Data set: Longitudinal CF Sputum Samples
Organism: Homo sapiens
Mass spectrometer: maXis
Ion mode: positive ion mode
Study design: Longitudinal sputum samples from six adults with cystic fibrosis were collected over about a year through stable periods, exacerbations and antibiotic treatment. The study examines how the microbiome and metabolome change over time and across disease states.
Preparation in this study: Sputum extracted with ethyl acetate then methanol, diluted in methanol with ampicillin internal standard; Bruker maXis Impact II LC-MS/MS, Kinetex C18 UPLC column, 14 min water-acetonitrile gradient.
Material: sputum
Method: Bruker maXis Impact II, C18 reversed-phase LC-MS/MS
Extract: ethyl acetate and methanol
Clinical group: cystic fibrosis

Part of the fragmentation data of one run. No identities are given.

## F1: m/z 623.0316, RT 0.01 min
-----
'393.968': 13
'413.973': 19
'415.978': 13
'455.989': 29
'475.994': 33
'477.986': 43
'540.004': 100
'541.007': 14
'558.017': 57
'623.031': 92
-----

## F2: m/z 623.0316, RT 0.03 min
-----
'393.968': 8
'413.977': 14
'415.971': 12
'455.984': 12
'475.992': 18
'477.987': 36
'540.008': 75
'541.005': 14
'558.018': 30
'623.032': 100
-----

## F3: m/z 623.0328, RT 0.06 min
-----
'274.928': 7
'393.966': 19
'455.990': 21
'475.995': 11
'477.989': 17
'540.009': 86
'541.013': 9
'558.016': 20
'602.009': 8
'623.029': 100
-----

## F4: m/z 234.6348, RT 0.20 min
-----
'98.055': 59
'102.049': 21
'110.054': 23
'127.082': 41
'128.066': 33
'145.093': 62
'146.080': 14
'163.104': 100
'187.106': 43
'205.115': 44
-----

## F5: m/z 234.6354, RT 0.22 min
-----
'84.039': 12
'98.055': 71
'102.051': 38
'110.056': 40
'127.083': 47
'128.066': 37
'145.094': 54
'163.105': 100
'187.105': 28
'205.116': 23
-----

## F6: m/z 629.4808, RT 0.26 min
-----
'96.942': 1
'112.921': 2
'114.922': 3
'307.177': 1
'365.203': 3
'381.191': 1
'438.348': 2
'490.378': 2
'569.467': 1
'629.480': 100
-----

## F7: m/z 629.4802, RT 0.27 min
-----
'96.943': 1
'112.920': 3
'114.918': 2
'222.925': 1
'365.202': 1
'381.178': 1
'490.378': 3
'491.375': 1
'569.459': 1
'629.479': 100
-----

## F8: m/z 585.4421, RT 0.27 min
-----
'112.922': 2
'114.918': 2
'196.918': 1
'198.915': 1
'207.069': 1
'314.853': 1
'490.373': 3
'549.420': 1
'583.446': 1
'585.441': 100
-----

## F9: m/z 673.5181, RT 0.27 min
-----
'112.918': 2
'114.917': 1
'172.895': 1
'192.032': 1
'381.184': 1
'490.381': 2
'491.381': 1
'613.493': 1
'671.477': 1
'673.516': 100
-----

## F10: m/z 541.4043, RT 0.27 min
-----
'112.922': 3
'156.917': 1
'176.050': 1
'212.897': 1
'238.912': 1
'365.202': 2
'490.379': 2
'523.400': 1
'538.903': 1
'541.403': 100
-----

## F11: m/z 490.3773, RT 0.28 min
-----
'112.062': 2
'112.921': 9
'202.121': 3
'311.251': 5
'328.232': 4
'329.263': 19
'330.264': 3
'346.249': 13
'365.198': 4
'490.376': 100
-----

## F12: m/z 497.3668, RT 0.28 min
-----
'96.944': 3
'98.940': 3
'112.921': 6
'127.113': 4
'180.939': 5
'196.919': 6
'244.194': 3
'365.197': 4
'490.365': 4
'497.366': 100
-----

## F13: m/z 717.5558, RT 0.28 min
-----
'112.920': 4
'114.920': 1
'196.916': 1
'306.820': 1
'365.198': 2
'381.179': 1
'490.375': 5
'491.378': 2
'506.350': 1
'717.554': 100
-----

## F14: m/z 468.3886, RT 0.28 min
-----
'98.082': 13
'102.077': 10
'127.116': 13
'144.098': 9
'145.131': 39
'162.117': 9
'163.147': 100
'187.154': 24
'205.169': 34
'324.262': 7
-----

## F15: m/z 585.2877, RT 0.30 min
-----
'112.891': 7
'114.891': 3
'163.102': 3
'196.865': 4
'365.116': 3
'490.247': 25
'491.252': 5
'549.267': 3
'567.775': 4
'585.288': 100
-----

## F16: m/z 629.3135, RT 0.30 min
-----
'112.892': 3
'114.887': 4
'164.916': 2
'346.153': 2
'365.105': 4
'490.248': 21
'491.250': 13
'492.257': 2
'506.219': 5
'629.311': 100
-----

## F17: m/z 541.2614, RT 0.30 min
-----
'112.890': 9
'238.847': 5
'288.949': 4
'365.105': 7
'490.251': 24
'491.248': 6
'506.238': 5
'523.269': 4
'539.746': 4
'541.263': 100
-----

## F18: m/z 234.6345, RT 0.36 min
-----
'84.039': 23
'98.054': 84
'102.051': 28
'110.056': 47
'127.082': 53
'128.066': 26
'145.094': 75
'163.105': 100
'187.104': 22
'205.114': 21
-----

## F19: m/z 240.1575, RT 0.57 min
-----
'91.049': 45
'103.049': 30
'120.076': 30
'121.060': 100
'130.061': 75
'131.045': 17
'131.065': 20
'133.048': 72
'134.055': 13
'148.073': 89
-----

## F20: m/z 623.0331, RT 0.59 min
-----
'291.939': 16
'393.973': 21
'413.972': 14
'415.975': 14
'455.990': 16
'475.988': 20
'477.995': 24
'540.008': 87
'558.011': 44
'623.032': 100
-----

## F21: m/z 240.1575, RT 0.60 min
-----
'91.048': 41
'93.065': 14
'103.049': 23
'120.076': 40
'121.061': 97
'122.063': 13
'130.062': 55
'131.045': 24
'133.048': 100
'148.073': 77
-----

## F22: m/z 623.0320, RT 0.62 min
-----
'125.988': 6
'269.090': 7
'393.980': 7
'415.975': 7
'475.997': 13
'477.992': 16
'540.004': 67
'558.013': 18
'623.034': 100
-----

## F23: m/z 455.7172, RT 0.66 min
-----
'147.074': 17
'169.095': 14
'211.140': 18
'244.127': 100
'299.173': 16
'331.161': 29
'347.696': 21
'348.201': 18
'354.214': 19
'451.266': 31
-----

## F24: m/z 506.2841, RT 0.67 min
-----
'126.050': 28
'195.109': 54
'244.126': 46
'360.706': 31
'380.228': 24
'409.231': 75
'409.730': 26
'457.758': 42
'477.279': 22
'506.283': 100
-----

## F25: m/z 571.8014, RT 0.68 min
-----
'127.080': 4
'147.070': 4
'155.081': 4
'199.064': 4
'245.111': 32
'266.111': 8
'283.149': 5
'537.335': 5
'569.305': 6
'571.801': 100
-----

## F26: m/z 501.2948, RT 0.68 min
-----
'183.145': 21
'187.105': 100
'211.141': 18
'213.158': 40
'229.153': 14
'288.155': 44
'299.166': 16
'347.697': 32
'396.223': 71
'396.725': 18
-----

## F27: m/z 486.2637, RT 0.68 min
-----
'127.081': 12
'129.098': 8
'147.073': 9
'155.075': 7
'229.153': 100
'230.152': 10
'240.092': 15
'245.109': 8
'258.107': 17
'380.226': 11
-----

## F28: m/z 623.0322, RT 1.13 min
-----
'331.955': 12
'393.970': 13
'413.975': 16
'415.975': 13
'455.992': 18
'475.997': 14
'477.995': 27
'540.006': 73
'558.016': 36
'623.031': 100
-----

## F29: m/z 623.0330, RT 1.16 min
-----
'125.988': 14
'289.944': 12
'393.972': 16
'455.981': 15
'475.995': 20
'477.994': 25
'540.006': 79
'541.004': 11
'558.019': 33
'623.034': 100
-----

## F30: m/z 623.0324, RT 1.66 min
-----
'204.983': 8
'331.949': 16
'393.966': 12
'413.976': 15
'415.969': 14
'455.988': 19
'477.991': 21
'540.006': 100
'558.015': 42
'623.028': 89
-----

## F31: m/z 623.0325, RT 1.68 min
-----
'125.990': 5
'393.974': 17
'411.978': 5
'415.974': 11
'455.985': 16
'477.985': 21
'540.004': 64
'541.004': 5
'558.018': 16
'623.034': 100
-----

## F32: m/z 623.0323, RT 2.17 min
-----
'331.952': 26
'393.965': 21
'413.978': 17
'455.992': 23
'475.983': 17
'477.981': 32
'540.002': 91
'541.005': 12
'558.015': 40
'623.031': 100
-----

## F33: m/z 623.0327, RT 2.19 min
-----
'331.945': 10
'393.967': 13
'413.977': 10
'415.969': 16
'455.991': 16
'475.993': 10
'477.986': 26
'540.008': 100
'558.018': 22
'623.034': 97
-----

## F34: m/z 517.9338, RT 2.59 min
-----
'110.075': 21
'244.129': 25
'252.106': 25
'400.232': 18
'463.198': 22
'464.209': 20
'491.206': 22
'509.809': 25
'512.256': 30
'517.935': 100
-----

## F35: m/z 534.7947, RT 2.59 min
-----
'126.049': 22
'127.081': 32
'155.078': 100
'186.121': 14
'252.133': 52
'349.190': 18
'360.702': 29
'457.756': 57
'458.753': 21
'534.793': 37
-----

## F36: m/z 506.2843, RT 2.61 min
-----
'98.054': 29
'167.112': 33
'195.110': 56
'244.128': 41
'312.176': 34
'409.231': 100
'409.730': 44
'457.757': 68
'458.263': 22
'506.280': 98
-----

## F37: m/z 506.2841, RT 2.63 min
-----
'98.057': 19
'167.115': 31
'195.110': 52
'244.129': 57
'312.178': 31
'360.705': 39
'380.223': 29
'381.233': 29
'409.234': 25
'506.281': 100
-----

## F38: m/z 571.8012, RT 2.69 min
-----
'186.085': 4
'245.111': 40
'266.116': 8
'293.197': 4
'498.287': 4
'530.199': 5
'568.277': 4
'569.283': 4
'570.270': 4
'571.801': 100
-----

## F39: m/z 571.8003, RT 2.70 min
-----
'245.113': 30
'246.121': 4
'266.111': 10
'399.164': 4
'439.254': 7
'457.120': 4
'498.774': 4
'530.886': 5
'532.063': 5
'571.799': 100
-----

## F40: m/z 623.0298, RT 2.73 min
-----
'240.138': 9
'269.997': 9
'393.971': 15
'455.987': 15
'476.008': 11
'477.985': 21
'519.991': 11
'540.010': 74
'558.014': 18
'623.030': 100
-----

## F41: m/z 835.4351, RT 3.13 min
-----
'349.191': 14
'514.771': 12
'544.278': 12
'609.329': 12
'641.328': 30
'642.331': 15
'654.252': 10
'680.045': 10
'810.887': 11
'835.434': 100
-----

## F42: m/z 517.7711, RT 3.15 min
-----
'102.049': 36
'129.095': 35
'133.082': 47
'173.089': 81
'201.084': 100
'203.101': 31
'230.148': 27
'345.179': 36
'446.264': 38
'503.300': 28
-----

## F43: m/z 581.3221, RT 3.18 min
-----
'214.128': 13
'216.091': 11
'233.119': 12
'279.131': 100
'280.134': 20
'309.690': 40
'310.193': 24
'358.210': 17
'358.718': 16
'516.287': 11
-----

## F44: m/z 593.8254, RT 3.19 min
-----
'118.083': 22
'129.097': 32
'229.117': 100
'247.127': 27
'258.107': 32
'397.723': 30
'470.764': 35
'483.322': 31
'526.267': 25
'585.302': 22
-----

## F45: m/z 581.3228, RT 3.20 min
-----
'261.159': 14
'279.133': 100
'280.135': 21
'309.688': 19
'327.217': 7
'358.215': 14
'407.238': 8
'442.269': 7
'442.764': 6
'544.265': 9
-----

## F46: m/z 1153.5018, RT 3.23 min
-----
'514.236': 10
'815.901': 7
'860.372': 11
'928.492': 9
'948.087': 9
'948.740': 7
'981.906': 9
'1005.408': 8
'1103.927': 7
'1153.504': 100
-----

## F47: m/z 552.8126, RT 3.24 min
-----
'219.158': 5
'233.155': 7
'279.133': 100
'280.134': 18
'281.176': 19
'329.705': 13
'330.204': 5
'378.227': 5
'544.281': 7
'552.813': 7
-----

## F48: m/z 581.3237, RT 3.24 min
-----
'261.161': 10
'279.132': 100
'280.134': 14
'309.686': 15
'310.188': 7
'358.216': 20
'358.718': 13
'442.266': 8
'521.326': 7
'581.318': 8
-----

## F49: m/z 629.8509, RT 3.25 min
-----
'279.131': 100
'309.685': 21
'310.210': 16
'358.215': 60
'358.711': 11
'385.274': 13
'424.273': 15
'490.789': 16
'521.309': 12
'629.849': 89
-----

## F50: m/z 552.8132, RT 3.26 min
-----
'120.076': 7
'233.149': 9
'279.133': 100
'280.135': 17
'281.178': 25
'329.705': 16
'413.753': 6
'431.228': 5
'544.275': 6
'552.811': 8
-----

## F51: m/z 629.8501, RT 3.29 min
-----
'279.131': 100
'280.140': 15
'309.686': 8
'310.186': 9
'358.216': 30
'358.717': 12
'406.741': 29
'447.217': 8
'490.789': 25
'629.849': 93
-----

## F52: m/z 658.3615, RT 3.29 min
-----
'279.132': 76
'386.729': 16
'394.212': 34
'435.257': 21
'481.280': 20
'484.280': 22
'488.248': 16
'519.311': 22
'656.340': 72
'658.358': 100
-----

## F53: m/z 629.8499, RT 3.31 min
-----
'279.133': 100
'309.689': 14
'358.219': 11
'358.713': 16
'406.751': 11
'490.791': 19
'521.322': 8
'618.378': 8
'626.284': 7
'629.846': 56
-----

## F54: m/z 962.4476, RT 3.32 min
-----
'361.161': 13
'461.171': 22
'475.187': 14
'574.255': 21
'575.268': 16
'588.273': 24
'687.343': 46
'688.340': 13
'816.398': 16
'962.448': 100
-----

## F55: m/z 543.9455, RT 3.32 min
-----
'133.081': 26
'188.068': 16
'201.120': 39
'205.092': 18
'216.099': 14
'229.114': 15
'317.157': 14
'405.870': 21
'541.260': 100
'542.265': 15
-----

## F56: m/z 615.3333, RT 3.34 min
-----
'130.044': 10
'147.071': 20
'234.109': 20
'258.117': 10
'315.183': 12
'430.229': 13
'484.796': 10
'516.264': 10
'613.342': 100
'615.332': 25
-----

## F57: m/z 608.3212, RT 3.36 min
-----
'133.083': 43
'147.074': 30
'159.088': 27
'173.125': 31
'177.111': 33
'217.078': 34
'234.107': 100
'315.181': 22
'591.355': 45
'608.316': 25
-----

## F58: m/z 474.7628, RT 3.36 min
-----
'126.050': 14
'195.113': 11
'211.143': 19
'279.130': 100
'280.136': 18
'308.188': 16
'363.205': 35
'405.252': 11
'432.264': 21
'460.251': 62
-----

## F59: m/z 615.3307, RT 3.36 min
-----
'147.074': 21
'187.108': 9
'201.124': 7
'217.078': 8
'234.109': 24
'258.106': 16
'315.175': 7
'430.227': 9
'613.340': 100
'613.398': 7
-----

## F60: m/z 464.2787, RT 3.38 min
-----
'86.089': 7
'102.049': 8
'187.105': 100
'188.105': 12
'197.162': 6
'244.123': 8
'300.157': 8
'301.156': 7
'400.221': 9
'428.254': 9
-----

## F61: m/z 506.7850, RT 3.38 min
-----
'129.099': 25
'169.094': 23
'186.120': 100
'214.117': 49
'215.137': 98
'216.139': 18
'233.161': 17
'244.131': 22
'486.245': 15
'489.255': 17
-----

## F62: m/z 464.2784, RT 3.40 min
-----
'129.098': 8
'183.145': 6
'187.104': 100
'188.108': 12
'226.120': 10
'244.124': 6
'300.156': 10
'400.250': 6
'428.247': 7
'455.272': 6
-----

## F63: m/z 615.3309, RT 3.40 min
-----
'147.070': 15
'159.089': 10
'173.123': 13
'201.115': 6
'234.106': 52
'235.109': 7
'315.174': 6
'427.293': 8
'430.232': 9
'613.339': 100
-----

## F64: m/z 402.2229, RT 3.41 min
-----
'113.065': 11
'120.078': 23
'173.126': 100
'174.132': 15
'195.111': 8
'203.099': 13
'237.134': 9
'254.158': 12
'350.172': 11
'373.235': 9
-----

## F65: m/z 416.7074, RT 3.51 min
-----
'110.067': 89
'120.076': 38
'198.106': 77
'212.106': 29
'263.135': 100
'277.140': 57
'294.162': 35
'395.214': 35
'405.219': 37
'416.709': 58
-----

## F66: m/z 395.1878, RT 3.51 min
-----
'110.067': 57
'136.072': 20
'166.058': 22
'173.088': 17
'197.104': 16
'207.124': 17
'208.076': 16
'225.095': 100
'235.116': 85
'372.164': 53
-----

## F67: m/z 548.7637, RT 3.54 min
-----
'110.068': 96
'173.088': 99
'257.138': 46
'367.194': 37
'367.687': 30
'381.189': 100
'381.691': 54
'462.720': 51
'527.261': 62
'548.764': 97
-----

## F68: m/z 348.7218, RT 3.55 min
-----
'110.063': 12
'114.030': 12
'114.045': 10
'133.082': 13
'146.058': 9
'160.040': 100
'161.038': 15
'191.074': 11
'199.082': 8
'302.963': 8
-----

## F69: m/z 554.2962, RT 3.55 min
-----
'120.076': 26
'195.110': 35
'219.147': 56
'279.133': 100
'292.163': 61
'376.185': 61
'389.215': 56
'431.226': 36
'458.279': 32
'473.242': 35
-----

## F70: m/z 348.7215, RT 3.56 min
-----
'87.038': 9
'110.067': 16
'114.034': 28
'133.081': 15
'142.029': 13
'160.040': 100
'191.082': 11
'233.133': 10
'272.167': 8
'273.129': 12
-----

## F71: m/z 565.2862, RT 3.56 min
-----
'219.146': 40
'279.132': 86
'280.138': 26
'292.164': 65
'376.190': 28
'431.225': 43
'431.731': 24
'442.219': 100
'442.721': 45
'486.265': 30
-----

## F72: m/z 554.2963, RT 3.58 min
-----
'195.109': 34
'219.147': 62
'279.132': 100
'292.163': 54
'376.186': 80
'389.220': 75
'431.229': 22
'458.279': 21
'473.239': 32
'486.270': 32
-----

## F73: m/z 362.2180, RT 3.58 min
-----
'86.092': 37
'111.073': 41
'133.081': 100
'138.075': 38
'177.112': 38
'178.122': 48
'188.096': 47
'327.138': 41
'337.669': 38
'359.679': 76
-----

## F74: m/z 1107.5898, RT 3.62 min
-----
'570.288': 9
'667.351': 28
'668.337': 11
'856.418': 10
'861.450': 100
'862.454': 47
'863.448': 16
'864.464': 10
'994.657': 10
'1107.600': 23
-----

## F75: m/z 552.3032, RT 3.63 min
-----
'120.077': 18
'219.148': 40
'279.133': 100
'292.164': 35
'376.187': 43
'389.219': 61
'431.228': 37
'467.249': 15
'473.239': 33
'486.274': 21
-----

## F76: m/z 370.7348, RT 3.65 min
-----
'106.045': 14
'133.083': 15
'142.084': 11
'183.146': 96
'187.104': 54
'188.112': 11
'211.141': 100
'215.103': 12
'310.209': 19
'312.156': 26
-----

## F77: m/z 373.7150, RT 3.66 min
-----
'86.091': 17
'106.046': 14
'142.082': 16
'183.146': 95
'184.150': 17
'187.106': 100
'211.141': 82
'215.096': 17
'310.216': 16
'312.157': 14
-----

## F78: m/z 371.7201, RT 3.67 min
-----
'86.091': 12
'106.043': 11
'142.082': 21
'183.147': 100
'187.105': 85
'211.142': 90
'212.144': 11
'215.101': 18
'310.211': 24
'312.155': 24
-----

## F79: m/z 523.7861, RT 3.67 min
-----
'116.066': 40
'120.076': 100
'143.116': 40
'171.108': 47
'318.180': 37
'323.172': 48
'420.222': 48
'438.236': 72
'439.233': 63
'517.281': 30
-----

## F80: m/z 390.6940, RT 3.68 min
-----
'228.129': 13
'235.146': 17
'281.139': 26
'290.162': 14
'324.172': 100
'324.676': 19
'333.179': 35
'347.176': 28
'383.199': 16
'390.690': 26
-----

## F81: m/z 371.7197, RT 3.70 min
-----
'106.045': 12
'142.082': 12
'183.146': 86
'185.161': 8
'187.105': 69
'188.109': 9
'211.141': 100
'215.100': 14
'310.211': 21
'312.154': 27
-----

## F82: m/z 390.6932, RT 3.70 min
-----
'187.105': 12
'281.136': 16
'302.178': 12
'324.175': 100
'324.677': 34
'333.180': 53
'333.684': 12
'338.171': 24
'347.178': 22
'390.689': 56
-----

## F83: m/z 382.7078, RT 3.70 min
-----
'142.081': 31
'187.106': 100
'211.142': 26
'220.141': 19
'268.177': 19
'310.210': 19
'316.187': 25
'316.684': 18
'350.208': 12
'382.707': 10
-----

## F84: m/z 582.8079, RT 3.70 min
-----
'120.077': 25
'177.097': 46
'205.094': 100
'279.134': 55
'304.164': 29
'340.689': 27
'376.188': 34
'473.233': 47
'474.239': 25
'486.267': 25
-----

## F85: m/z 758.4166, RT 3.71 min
-----
'187.106': 100
'288.154': 19
'524.308': 18
'528.333': 19
'558.296': 9
'614.844': 9
'665.359': 24
'665.872': 15
'742.436': 18
'758.415': 18
-----

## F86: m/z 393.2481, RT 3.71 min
-----
'187.104': 23
'219.126': 22
'276.166': 22
'281.139': 31
'324.175': 100
'324.673': 55
'333.179': 48
'333.679': 29
'347.175': 32
'390.692': 26
-----

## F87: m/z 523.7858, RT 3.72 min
-----
'116.066': 47
'120.077': 100
'143.113': 51
'171.109': 33
'226.115': 31
'389.217': 30
'420.220': 42
'438.233': 57
'439.237': 28
'517.277': 24
-----

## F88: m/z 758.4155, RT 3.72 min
-----
'187.105': 100
'188.111': 8
'288.152': 26
'558.296': 7
'614.838': 8
'665.363': 18
'665.865': 14
'666.371': 5
'742.437': 8
'758.414': 17
-----

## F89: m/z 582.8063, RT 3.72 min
-----
'177.099': 48
'205.094': 100
'206.096': 30
'279.130': 39
'292.163': 59
'304.162': 36
'340.689': 28
'376.194': 37
'473.241': 43
'570.293': 40
-----

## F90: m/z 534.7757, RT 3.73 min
-----
'116.064': 38
'120.076': 100
'121.077': 20
'143.113': 34
'155.079': 23
'171.110': 22
'318.181': 25
'376.190': 52
'438.227': 29
'477.235': 19
-----

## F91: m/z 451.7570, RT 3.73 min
-----
'173.124': 100
'174.135': 6
'201.118': 10
'254.157': 23
'302.170': 18
'332.160': 6
'351.698': 16
'384.197': 10
'401.228': 8
'450.247': 15
-----

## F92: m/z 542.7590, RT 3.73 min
-----
'166.084': 9
'221.126': 13
'263.135': 26
'485.726': 10
'494.233': 42
'494.736': 26
'495.736': 8
'523.221': 12
'534.741': 11
'542.760': 100
-----

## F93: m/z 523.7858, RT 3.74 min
-----
'116.067': 42
'120.076': 100
'143.114': 39
'171.109': 25
'195.109': 26
'226.117': 28
'420.222': 21
'438.232': 49
'439.235': 25
'517.277': 22
-----

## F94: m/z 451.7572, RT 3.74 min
-----
'173.126': 100
'201.119': 9
'237.132': 16
'254.159': 50
'302.168': 15
'351.705': 20
'352.198': 10
'401.227': 24
'449.235': 8
'450.247': 16
-----

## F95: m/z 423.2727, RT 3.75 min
-----
'89.055': 36
'133.080': 35
'146.058': 37
'177.110': 53
'188.068': 100
'195.122': 26
'240.109': 17
'274.102': 16
'285.072': 15
'302.100': 18
-----

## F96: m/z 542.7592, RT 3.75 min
-----
'249.123': 13
'263.135': 25
'264.138': 11
'330.147': 11
'424.478': 14
'430.211': 14
'471.230': 18
'494.232': 37
'494.734': 18
'542.762': 100
-----

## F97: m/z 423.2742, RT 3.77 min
-----
'84.037': 22
'89.054': 25
'133.082': 38
'146.056': 33
'177.109': 32
'187.085': 25
'188.066': 100
'221.136': 27
'240.093': 25
'302.092': 22
-----

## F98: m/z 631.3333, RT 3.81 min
-----
'298.164': 51
'302.147': 38
'346.692': 43
'373.223': 39
'376.185': 77
'377.191': 32
'395.216': 50
'395.718': 51
'401.221': 74
'473.242': 100
-----

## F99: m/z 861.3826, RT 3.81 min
-----
'111.070': 4
'407.162': 5
'413.263': 5
'468.262': 6
'505.256': 6
'844.193': 4
'844.619': 4
'847.201': 4
'857.469': 4
'861.384': 100
-----

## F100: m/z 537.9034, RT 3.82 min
-----
'120.077': 27
'130.063': 13
'143.113': 15
'201.121': 22
'217.132': 12
'257.123': 18
'263.137': 100
'358.213': 13
'535.271': 15
'536.266': 11
-----
